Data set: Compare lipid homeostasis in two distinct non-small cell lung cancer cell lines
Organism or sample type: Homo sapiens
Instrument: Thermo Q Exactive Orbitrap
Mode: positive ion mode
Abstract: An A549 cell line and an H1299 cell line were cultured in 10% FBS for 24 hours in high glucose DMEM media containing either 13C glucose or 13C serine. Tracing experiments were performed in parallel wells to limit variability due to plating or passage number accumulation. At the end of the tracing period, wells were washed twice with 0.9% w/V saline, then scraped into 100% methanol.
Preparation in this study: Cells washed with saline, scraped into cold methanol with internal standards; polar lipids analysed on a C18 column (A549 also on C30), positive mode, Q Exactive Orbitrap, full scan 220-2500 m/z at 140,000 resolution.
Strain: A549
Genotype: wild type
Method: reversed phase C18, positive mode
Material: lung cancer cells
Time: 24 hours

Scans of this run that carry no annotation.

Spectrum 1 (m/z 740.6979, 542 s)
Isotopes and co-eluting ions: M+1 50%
[
MZ=59.060 height=86
MZ=60.056 height=1000
MZ=78.967 height=34
MZ=121.070 height=36
MZ=153.814 height=40
MZ=272.889 height=35
MZ=392.286 height=35
]

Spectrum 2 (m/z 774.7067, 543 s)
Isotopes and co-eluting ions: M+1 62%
[
MZ=58.065 height=26
MZ=74.096 height=1000
MZ=79.878 height=28
MZ=106.006 height=24
MZ=210.152 height=24
MZ=213.967 height=27
MZ=292.896 height=27
MZ=568.275 height=31
MZ=684.379 height=29
MZ=747.838 height=28
]

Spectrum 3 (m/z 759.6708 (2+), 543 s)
[
MZ=59.060 height=1000
MZ=69.605 height=52
MZ=73.893 height=58
MZ=116.139 height=53
MZ=150.288 height=52
MZ=278.553 height=55
MZ=301.207 height=63
MZ=315.605 height=58
MZ=650.230 height=63
MZ=678.172 height=56
]

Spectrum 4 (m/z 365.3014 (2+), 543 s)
[
MZ=185.042 height=427
MZ=203.052 height=1000
MZ=365.302 height=40
]

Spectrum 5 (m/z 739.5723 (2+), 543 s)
[
MZ=59.060 height=590
MZ=78.784 height=153
MZ=103.109 height=158
MZ=121.584 height=157
MZ=144.109 height=161
MZ=163.589 height=149
MZ=219.310 height=193
MZ=457.921 height=172
MZ=739.580 height=1000
]

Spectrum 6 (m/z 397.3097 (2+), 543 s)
[
MZ=80.948 height=272
MZ=108.286 height=264
MZ=114.311 height=279
MZ=164.920 height=290
MZ=167.929 height=319
MZ=315.196 height=286
MZ=328.426 height=280
MZ=357.006 height=290
MZ=379.312 height=674
MZ=397.314 height=1000
]

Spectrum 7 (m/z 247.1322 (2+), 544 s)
[
MZ=57.070 height=1000
MZ=149.023 height=792
MZ=164.920 height=33
]

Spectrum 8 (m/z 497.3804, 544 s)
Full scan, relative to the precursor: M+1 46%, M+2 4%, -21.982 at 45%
[
MZ=57.062 height=438
MZ=86.961 height=465
MZ=190.227 height=463
MZ=195.899 height=521
MZ=260.957 height=470
MZ=303.337 height=453
MZ=319.786 height=584
MZ=337.223 height=549
MZ=432.438 height=526
MZ=497.381 height=1000
]

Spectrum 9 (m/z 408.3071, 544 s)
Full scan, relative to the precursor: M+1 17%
[
MZ=63.048 height=224
MZ=64.967 height=211
MZ=81.018 height=1000
MZ=94.026 height=592
MZ=121.985 height=304
MZ=172.993 height=713
MZ=250.177 height=731
]

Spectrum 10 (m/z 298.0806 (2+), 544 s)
[
MZ=73.047 height=22
MZ=91.057 height=26
MZ=267.999 height=23
MZ=282.050 height=99
MZ=283.029 height=26
MZ=284.030 height=176
MZ=300.062 height=1000
]

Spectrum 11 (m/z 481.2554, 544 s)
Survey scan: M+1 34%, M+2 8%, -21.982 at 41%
[
MZ=57.070 height=132
MZ=84.907 height=173
MZ=138.160 height=155
MZ=272.852 height=192
MZ=309.334 height=190
MZ=338.365 height=197
MZ=429.445 height=174
MZ=481.254 height=1000
]

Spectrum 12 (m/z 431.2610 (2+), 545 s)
[
MZ=74.999 height=134
MZ=77.199 height=97
MZ=89.236 height=82
MZ=93.340 height=84
MZ=98.984 height=1000
MZ=126.351 height=84
MZ=178.297 height=88
MZ=208.952 height=139
MZ=280.847 height=83
MZ=431.265 height=88
]

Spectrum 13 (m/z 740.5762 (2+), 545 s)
[
MZ=58.221 height=46
MZ=59.061 height=79
MZ=60.056 height=1000
MZ=85.385 height=37
MZ=91.998 height=91
MZ=104.550 height=41
MZ=174.299 height=59
MZ=215.387 height=49
MZ=555.616 height=48
MZ=740.573 height=124
]

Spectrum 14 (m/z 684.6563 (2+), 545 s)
[
MZ=105.070 height=469
MZ=117.070 height=335
MZ=131.085 height=289
MZ=355.299 height=191
MZ=383.389 height=223
MZ=384.325 height=724
MZ=385.328 height=1000
MZ=401.353 height=270
MZ=402.352 height=268
MZ=648.636 height=246
]

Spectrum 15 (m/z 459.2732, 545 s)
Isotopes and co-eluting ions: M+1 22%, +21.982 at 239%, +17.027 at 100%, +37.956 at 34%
[
MZ=89.009 height=449
MZ=171.014 height=1000
MZ=172.013 height=478
MZ=175.896 height=430
MZ=299.149 height=518
MZ=311.714 height=478
MZ=400.021 height=429
MZ=422.097 height=533
]

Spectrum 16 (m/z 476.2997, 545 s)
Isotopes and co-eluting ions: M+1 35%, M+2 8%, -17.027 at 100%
[
MZ=153.003 height=201
MZ=155.019 height=172
MZ=171.014 height=1000
MZ=263.127 height=95
MZ=281.138 height=71
MZ=297.133 height=134
MZ=299.149 height=630
MZ=356.246 height=50
MZ=441.261 height=70
MZ=459.274 height=829
]

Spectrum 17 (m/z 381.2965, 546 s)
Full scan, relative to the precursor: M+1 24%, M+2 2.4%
[
MZ=75.946 height=289
MZ=96.952 height=371
MZ=101.060 height=649
MZ=111.044 height=1000
MZ=174.850 height=420
]

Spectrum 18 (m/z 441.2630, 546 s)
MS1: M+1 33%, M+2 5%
[
MZ=91.054 height=48
MZ=137.008 height=44
MZ=153.003 height=185
MZ=155.019 height=175
MZ=171.014 height=1000
MZ=263.128 height=77
MZ=279.122 height=43
MZ=297.133 height=52
MZ=299.148 height=177
MZ=320.818 height=21
]

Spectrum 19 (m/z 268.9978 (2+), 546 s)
[
MZ=62.982 height=45
MZ=81.069 height=21
MZ=95.085 height=22
MZ=104.992 height=1000
MZ=186.995 height=73
]

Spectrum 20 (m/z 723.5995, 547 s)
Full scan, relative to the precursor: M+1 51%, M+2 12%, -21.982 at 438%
[
MZ=87.512 height=11
MZ=164.030 height=9
MZ=188.445 height=10
MZ=366.224 height=12
MZ=723.599 height=1000
]

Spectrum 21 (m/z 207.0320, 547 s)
[
MZ=51.928 height=361
MZ=60.056 height=1000
MZ=98.120 height=449
MZ=133.101 height=486
MZ=207.031 height=875
]

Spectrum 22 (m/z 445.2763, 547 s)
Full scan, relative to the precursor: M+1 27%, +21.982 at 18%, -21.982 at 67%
[
MZ=60.056 height=1000
MZ=76.284 height=320
MZ=107.500 height=343
MZ=112.300 height=475
MZ=252.520 height=378
MZ=345.752 height=381
]

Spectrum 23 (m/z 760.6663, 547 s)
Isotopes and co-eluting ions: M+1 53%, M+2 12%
[
MZ=59.060 height=63
MZ=60.056 height=1000
]

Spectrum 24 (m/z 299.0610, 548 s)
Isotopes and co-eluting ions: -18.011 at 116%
[
MZ=73.047 height=96
MZ=91.057 height=118
MZ=201.161 height=67
MZ=215.182 height=63
MZ=227.040 height=81
MZ=267.018 height=117
MZ=268.996 height=205
MZ=283.049 height=571
MZ=285.027 height=1000
MZ=299.061 height=345
]

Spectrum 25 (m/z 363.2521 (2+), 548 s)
[
MZ=57.070 height=824
MZ=149.023 height=1000
]

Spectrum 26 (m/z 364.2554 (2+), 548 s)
[
MZ=57.070 height=1000
MZ=58.073 height=257
MZ=90.598 height=40
MZ=149.023 height=942
MZ=150.026 height=571
MZ=162.963 height=46
MZ=203.052 height=66
MZ=214.888 height=45
MZ=244.334 height=45
MZ=329.282 height=42
]

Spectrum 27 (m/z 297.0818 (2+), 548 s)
[
MZ=73.047 height=26
MZ=91.057 height=33
MZ=225.043 height=25
MZ=266.998 height=33
MZ=281.050 height=97
MZ=283.030 height=195
MZ=299.061 height=1000
]

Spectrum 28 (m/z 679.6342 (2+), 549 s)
[
MZ=100.112 height=1000
MZ=117.139 height=140
MZ=249.337 height=89
MZ=364.355 height=158
MZ=380.350 height=111
MZ=381.383 height=839
MZ=397.379 height=994
MZ=490.196 height=99
MZ=633.057 height=88
MZ=661.622 height=729
]

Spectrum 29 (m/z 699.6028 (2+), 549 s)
[
MZ=105.070 height=1000
MZ=117.069 height=148
MZ=122.096 height=297
MZ=131.085 height=224
MZ=355.300 height=89
MZ=384.324 height=888
MZ=400.320 height=565
MZ=401.351 height=270
MZ=417.348 height=554
MZ=681.591 height=191
]

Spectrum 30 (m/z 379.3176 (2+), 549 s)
[
MZ=57.070 height=145
MZ=71.085 height=59
MZ=150.026 height=56
MZ=186.018 height=38
MZ=231.989 height=46
MZ=251.081 height=130
MZ=308.151 height=158
MZ=334.227 height=42
MZ=379.317 height=1000
MZ=388.555 height=45
]
